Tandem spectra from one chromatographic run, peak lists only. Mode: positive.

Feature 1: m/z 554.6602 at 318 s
# +++ >30%
133.089	437.242	481.269
# ++ 10-30%
99.047	110.076	111.047	113.063	120.085	121.067	124.084	131.082	135.077	144.083	151.099	155.072	175.101	177.118	178.120	180.105	181.091	185.096	199.098	201.132	207.060	217.111	221.140	226.131	234.135	261.136	305.162	306.160	331.179	349.186	375.215	393.216	525.301

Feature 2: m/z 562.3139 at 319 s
# +++ >30%
133.091	136.078	177.116	229.163	305.161	349.190	393.216	437.241	481.273	525.295	559.960	560.303	560.646	562.315
# ++ 10-30%
91.045	111.044	120.082	137.060	185.131	187.082	215.139	217.110	221.139	226.163	251.089	261.107	261.138	277.104	337.099	371.172	394.220	482.274	506.277	513.292	526.298	528.777

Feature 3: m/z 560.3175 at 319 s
# +++ >30%
120.082	133.086	137.065	144.079	166.087	177.116	221.147	227.108	233.074	233.166	277.100	305.159	393.214	437.242	481.270	525.295
# ++ 10-30%
111.049	113.063	140.084	155.073	159.092	179.126	210.125	251.082	267.120	276.121	300.097	326.160	331.182	349.190	381.119	393.257	445.284	460.241	492.257	513.218

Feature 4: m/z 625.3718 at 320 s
# +++ >30%
344.179	468.258	469.261	593.344
# ++ 10-30%
301.161	343.172	345.182	594.348	622.041
# + <10%
120.086	126.094	143.124	155.073	173.134	180.105	189.045	271.143	285.168	289.161	299.151	302.165	325.155	329.156	330.162	408.235	438.225	450.249	466.240	467.250	470.262	540.013	559.033	585.294	595.351	623.045	625.374

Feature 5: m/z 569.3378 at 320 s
# +++ >30%
133.089	144.080	155.072	177.115	305.160	349.187	437.246	525.297
# ++ 10-30%
91.051	113.059	129.108	131.076	137.063	180.103	199.103	200.142	221.144	229.160	233.079	239.155	261.139	277.100	283.135	331.176	375.217	392.200	393.216	423.214	463.258	481.272	482.264	489.266	503.252	547.306	555.291	558.805

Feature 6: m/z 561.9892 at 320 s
# +++ >30%
111.047	117.059	133.088	144.081	155.077	166.088	221.139	229.160	297.166	305.158	349.190	393.220	394.206	437.242	438.243	481.275	525.299	526.302	558.308	560.296
# ++ 10-30%
117.094	120.085	158.085	177.117	182.089	185.138	188.103	199.099	207.059	217.110	292.129	331.178	468.329	505.290	559.342	559.977

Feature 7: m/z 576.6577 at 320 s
# +++ >30%
133.090	233.076	277.098	349.189	393.220	437.243	481.274	525.295	569.335	574.647	574.980	576.656
# ++ 10-30%
113.065	120.082	129.107	155.077	163.032	177.117	187.110	189.048	207.056	234.163	243.126	263.158	435.236	448.223	493.267	526.313	565.303	570.315

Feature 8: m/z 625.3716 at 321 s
# +++ >30%
344.179	468.258	469.260	593.345
# ++ 10-30%
301.160	343.171	345.181	594.345
# + <10%
126.093	180.105	181.108	210.114	233.071	245.136	271.148	289.161	290.168	302.163	303.176	329.157	330.161	343.229	346.188	373.187	408.239	450.249	466.238	467.252	470.262	471.262	500.284	595.349	596.356	622.040	623.043	625.374

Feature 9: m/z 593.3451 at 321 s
# +++ >30%
343.172	344.179	345.185	470.273	593.344
# ++ 10-30%
468.257	469.264	471.276
# + <10%
126.093	159.097	166.089	168.107	180.103	189.047	204.113	249.046	251.083	271.150	285.162	299.173	301.161	303.121	303.171	305.157	316.116	329.155	346.188	393.225	424.163	466.241	472.285	481.269	569.329	590.679	591.326	591.664

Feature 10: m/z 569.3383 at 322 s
# +++ >30%
91.052	99.048	102.070	113.063	120.083	124.083	133.088	155.075	155.101	177.114	217.110	229.159	243.122	305.169	349.191	393.218	437.246	481.271	525.296
# ++ 10-30%
93.072	111.046	130.065	134.092	137.062	149.065	189.043	199.101	199.186	221.142	245.120	248.113	287.158	354.203	371.220	526.297	559.305

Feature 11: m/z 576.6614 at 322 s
# +++ >30%
111.046	133.089	137.060	144.081	155.072	177.117	261.136	305.157	349.187	393.225	437.245	481.268	482.275	525.296	574.656	574.979
# ++ 10-30%
173.079	193.067	215.143	217.104	217.137	226.166	233.074	259.145	287.154	301.080	303.111	321.128	392.190	438.257	439.254	479.256	507.284	523.286	569.323	570.320

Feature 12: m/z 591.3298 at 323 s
# +++ >30%
343.170	344.178	345.186	470.272
# ++ 10-30%
468.255	469.264
# + <10%
126.094	133.089	137.063	164.076	166.089	180.105	185.169	213.162	229.159	271.148	285.164	286.167	299.180	301.158	303.176	325.159	327.174	346.186	349.190	394.218	396.231	437.246	466.242	467.247	471.274	481.267	569.326	589.320	589.652	591.327

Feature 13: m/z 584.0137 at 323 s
# +++ >30%
99.045	111.045	133.087	155.073	177.113	305.159	349.190	393.217	437.241	481.270	525.299	569.323
# ++ 10-30%
113.063	131.074	137.062	139.060	173.081	175.098	199.100	205.017	205.102	210.113	217.108	229.160	261.133	267.159	301.155	327.374	350.231	353.195	371.235	419.230	456.254	482.277	526.296	547.274

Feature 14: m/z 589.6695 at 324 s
# +++ >30%
343.171	344.178
# ++ 10-30%
468.257	469.266
# + <10%
120.082	133.089	136.078	137.062	159.090	159.114	166.091	180.106	217.103	227.169	233.169	271.146	277.098	285.163	299.179	305.159	325.157	331.172	345.183	345.227	393.217	396.229	425.271	437.245	450.241	465.230	466.240	467.249	470.272	481.268	525.294	569.323

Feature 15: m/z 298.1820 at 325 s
# +++ >30%
126.094	166.089	180.106	211.126	213.142	272.155	285.163
# ++ 10-30%
124.078	134.098	148.078	152.072	160.078	167.092	178.090	198.118	212.133	225.142	226.149	227.155	269.132	270.139	271.147	273.161	286.166
# + <10%
108.082	120.084	122.098	132.085	134.063	136.078	150.096	194.082	197.108	210.129	267.152	283.145

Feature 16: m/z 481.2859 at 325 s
# +++ >30%
121.103	159.121	161.135	171.116	173.135	185.135	187.149	193.123	201.132	201.167	203.109	213.130	217.123	227.146	231.140	239.148	243.141	255.176	265.163	297.191	303.162	315.234	323.202	325.218	327.198	339.233	375.256	385.242	403.252
# ++ 10-30%
183.121	225.132	233.156	257.159	328.200	345.212	369.209

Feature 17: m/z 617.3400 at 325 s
# +++ >30%
190.087	202.087	492.253	617.339
# ++ 10-30%
148.077	281.165	315.171	327.172	367.168	470.271	493.254	595.354
# + <10%
133.087	144.075	158.094	166.087	177.115	203.090	277.104	316.182	325.160	345.183	359.200	368.171	383.132	393.217	401.142	402.143	437.245	448.263	494.257	508.216	509.227	569.316	573.350	596.361

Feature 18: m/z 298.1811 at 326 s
# +++ >30%
126.094	152.071	166.088	180.105	211.126	212.132	213.140	225.141	272.153	285.162	286.167
# ++ 10-30%
121.094	122.100	124.079	134.098	138.095	148.079	150.091	160.076	167.091	178.087	179.090	197.109	198.116	199.123	206.129	226.149	227.161	257.133	258.131	268.136	270.137	271.146	273.159
# + <10%
132.082	283.147

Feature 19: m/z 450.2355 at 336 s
# +++ >30%
325.154
# ++ 10-30%
326.156	430.331	431.336
# + <10%
100.077	110.069	117.910	126.091	128.072	136.081	146.058	147.072	152.114	160.073	161.078	162.095	162.133	166.093	180.105	236.093	249.843	250.110	251.118	255.202	265.132	273.216	301.144	310.129	324.149	325.223	327.164	339.341	422.184	430.248	432.328	450.239

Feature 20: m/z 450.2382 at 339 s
# +++ >30%
325.154
# ++ 10-30%
110.071	310.128	326.158	430.331	431.331	450.245
# + <10%
121.118	126.092	128.070	128.104	130.063	145.049	148.080	149.135	156.077	157.099	160.078	166.084	180.101	182.037	224.071	224.178	250.108	265.129	267.142	282.137	290.085	292.113	295.121	303.172	307.133	359.252	402.138	406.308	408.321

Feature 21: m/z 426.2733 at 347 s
# +++ >30%
301.189	302.194	426.273
# ++ 10-30%
98.984	114.066	130.105	133.061	136.076	141.956	150.057	151.093	159.116	161.133	173.069	180.100	185.123	191.111	192.103	200.094	205.051	227.176	242.066	244.094	254.207	271.138	272.189	283.086	286.161	294.779	300.180	300.265	303.171	311.143	313.144	374.253	385.183

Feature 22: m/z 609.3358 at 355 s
# +++ >30%
180.101	303.168
# ++ 10-30%
151.064	168.103	181.105	287.141	291.168	301.150	304.178	305.192	317.187	319.162	330.097	359.196	390.873	442.275	467.250	468.248	469.240	484.280	486.257	591.292	607.399
# + <10%
125.085	166.082	183.030	189.063	250.101	261.125	336.695	341.219	373.907	393.964	401.384	477.301	497.429

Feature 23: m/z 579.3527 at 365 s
# +++ >30%
300.183	422.245	423.249	424.258	436.175	547.333	549.331
# ++ 10-30%
99.055	123.119	129.104	130.105	138.054	178.905	179.804	214.063	215.077	215.937	243.044	277.161	296.129	297.276	299.170	301.135	301.175	304.111	315.179	329.182	363.136	382.167	394.211	395.224	408.690	425.256	437.182	454.271	455.274

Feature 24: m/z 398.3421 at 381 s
# +++ >30%
398.340
# ++ 10-30%
107.049	168.103
# + <10%
121.102	131.082	138.056	144.088	149.060	150.094	155.090	156.084	159.123	167.012	184.072	190.083	200.035	212.046	223.119	230.052	240.176	242.038	250.098	275.175	281.099	289.110	295.090	296.190	314.109	320.112	322.137	323.142	332.242	370.169	377.293	396.339	396.402

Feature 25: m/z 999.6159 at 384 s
# +++ >30%
187.149	201.165	235.131	435.286	437.305	438.306	453.296
# ++ 10-30%
119.087	155.072	159.120	163.146	175.149	177.168	189.165	191.139	191.177	203.179	205.111	205.158	219.168	221.122	231.140	236.136	375.294	391.300	392.300	407.293	419.288	451.287	454.298	455.312	456.332	465.293	481.296	482.302	499.307

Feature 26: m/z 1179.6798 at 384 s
# +++ >30%
187.151	235.134	247.167	249.154	391.300	409.310	435.286	437.306	453.300	455.316	456.318	471.309	481.294
# ++ 10-30%
147.116	173.076	175.144	177.161	183.115	189.163	191.144	201.166	203.181	205.110	219.175	235.169	245.152	259.168	392.300	407.290	438.310	451.284	465.297	473.316	483.305	499.302	517.314

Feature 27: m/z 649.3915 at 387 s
# +++ >30%
487.340	488.339
# ++ 10-30%
102.066	119.083	133.090	135.116	146.096	155.105	162.050	177.112	180.102	189.161	199.080	215.140	221.132	393.687	410.165	423.326	451.319	469.359	488.109	489.383
# + <10%
147.079	152.057	179.120	187.132	193.050	193.154	210.123	283.099	285.116	393.210	415.974	469.316	486.126	523.651

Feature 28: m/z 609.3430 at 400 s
# +++ >30%
317.156	484.253	485.255
# ++ 10-30%
108.081	133.090	150.094	166.096	168.105	199.092	221.122	240.118	275.182	293.194	293.270	301.162	302.177	303.186	315.057	315.148	326.170	329.187	331.174	332.172	335.225	339.223	345.729	362.184	422.188	435.146	486.257	510.749	553.391	575.301	584.285	609.345
# + <10%
144.085

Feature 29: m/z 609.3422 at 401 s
# +++ >30%
317.155	331.171	484.253	485.259
# ++ 10-30%
108.083	133.087	144.082	146.098	152.068	166.091	168.103	180.103	210.120	221.142	275.180	293.195	318.159	332.170	343.164	361.204	468.261	609.343
# + <10%
102.075	120.088	147.044	177.148	186.846	188.115	196.084	352.137	412.974	467.249	497.702	523.245	593.365	594.329

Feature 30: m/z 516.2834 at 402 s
# +++ >30%
345.150	346.160	359.168	484.253
# ++ 10-30%
117.043	123.047	124.081	152.110	153.117	154.051	164.075	170.118	176.086	179.095	180.092	186.133	193.104	233.107	240.038	271.118	283.163	288.145	317.145	342.266	347.166	348.677	350.197	360.164	375.224	390.175	392.913	424.230	467.268	469.230	485.258	501.438

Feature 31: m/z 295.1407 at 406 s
# +++ >30%
107.053	121.069	147.086
# ++ 10-30%
103.057	122.071	140.006	145.067	149.063	157.072	173.067	174.071	188.091	232.144
# + <10%
93.075	97.072	108.084	117.075	118.003	119.060	123.014	123.085	131.052	132.071	140.114	140.998	141.076	150.069	154.130	161.145	180.076	207.999	212.130	230.137	256.081	262.113	276.134

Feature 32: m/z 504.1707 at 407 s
# +++ >30%
398.135	425.169	504.170
# ++ 10-30%
120.084	121.064	124.083	126.100	131.011	136.078	139.061	141.057	148.131	149.071	162.057	180.144	194.119	200.092	205.153	229.215	232.044	255.147	259.179	260.012	267.190	271.109	271.149	279.068	287.170	294.207	304.126	308.957	325.833	424.159	437.190	469.770	486.153

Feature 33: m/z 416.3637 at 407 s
# +++ >30%
161.138	230.126	255.218	273.229	416.363
# ++ 10-30%
92.892	126.131	137.135	138.133	158.107	159.122	163.127	166.092	173.134	187.043	216.106	231.123	242.128	245.197	249.094	252.118	274.236	285.188	288.129	298.090	385.198	398.349
# + <10%
121.071	144.119	193.082	202.096	213.172	297.946	326.131	358.215	367.252

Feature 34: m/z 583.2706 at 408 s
# +++ >30%
133.091	297.131	299.142	583.271
# ++ 10-30%
91.057	102.073	121.065	124.082	133.112	146.102	151.080	155.073	159.117	168.108	172.118	175.124	177.116	195.131	211.109	250.189	267.218	275.100	276.179	284.142	291.173	310.166	359.187	392.039	433.183	462.203	466.153	509.254	521.238	524.256	573.291	581.165

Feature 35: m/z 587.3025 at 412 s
# +++ >30%
299.146	587.299
# ++ 10-30%
95.100	120.086	133.087	136.074	137.057	143.080	151.018	177.058	180.107	219.120	239.119	258.136	271.158	297.132	298.132	300.152	309.141	321.994	362.039	385.220	410.369	437.197	442.232	443.232	452.249	465.230	478.203	489.246	504.126	517.284	530.217	568.247	584.273	585.276

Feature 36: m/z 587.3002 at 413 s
# +++ >30%
299.147	587.301
# ++ 10-30%
79.903	144.077	147.041	147.932	150.072	151.804	155.073	159.102	165.033	182.009	197.110	204.004	209.086	217.105	218.035	219.143	240.139	268.096	298.137	300.142	313.089	328.174	349.130	394.185	405.919	445.247	462.214	475.247	475.819	505.211	514.172	515.258	525.234	585.288

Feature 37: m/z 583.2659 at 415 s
# +++ >30%
297.130
# ++ 10-30%
129.151	137.071	161.026	165.092	185.103	203.088	213.080	232.111	253.131	259.182	267.068	273.162	298.138	299.147	300.141	307.173	309.151	310.064	333.204	338.113	341.190	345.156	347.123	355.105	446.279	458.651	465.271	465.843	468.128	478.838	524.001	535.281	543.105	549.372	583.273

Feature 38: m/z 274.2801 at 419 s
# +++ >30%
274.280
# ++ 10-30%
76.972	99.995	152.953	159.120	201.059	230.258	256.273	257.263
# + <10%
45.933	102.096	107.091	109.107	128.083	140.170	140.993	145.134	170.958	174.013	175.009	175.093	178.030	178.062	185.125	186.222	189.100	191.062	202.062	205.050	206.013	219.185	249.121	253.093	257.122	262.939	272.131

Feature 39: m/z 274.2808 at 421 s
# +++ >30%
274.281
# ++ 10-30%
256.269
# + <10%
97.992	99.996	102.093	106.090	107.095	110.110	115.059	131.053	136.080	145.861	150.126	156.038	158.068	159.047	159.125	160.092	170.970	171.046	175.035	186.103	188.112	188.975	201.062	201.087	212.115	212.241	222.087	228.252	230.253	231.254	241.163	243.199	257.273	258.269

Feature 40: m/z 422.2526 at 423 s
# +++ >30%
130.069	168.106	180.107
# ++ 10-30%
131.072	150.096	293.194
# + <10%
102.067	108.086	146.096	151.060	156.846	159.085	165.051	169.112	171.118	181.109	186.925	201.176	224.889	233.166	251.101	252.095	257.160	258.038	267.176	275.183	286.030	288.032	292.749	294.194	295.149	296.149	297.172	300.021	301.153	355.208

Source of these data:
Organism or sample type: Homo sapiens
Acquired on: maXis
Study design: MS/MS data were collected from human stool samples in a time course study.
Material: stool
Method: maXis instrument, MS/MS
Project: Human Stool Study from Human Stool
MassIVE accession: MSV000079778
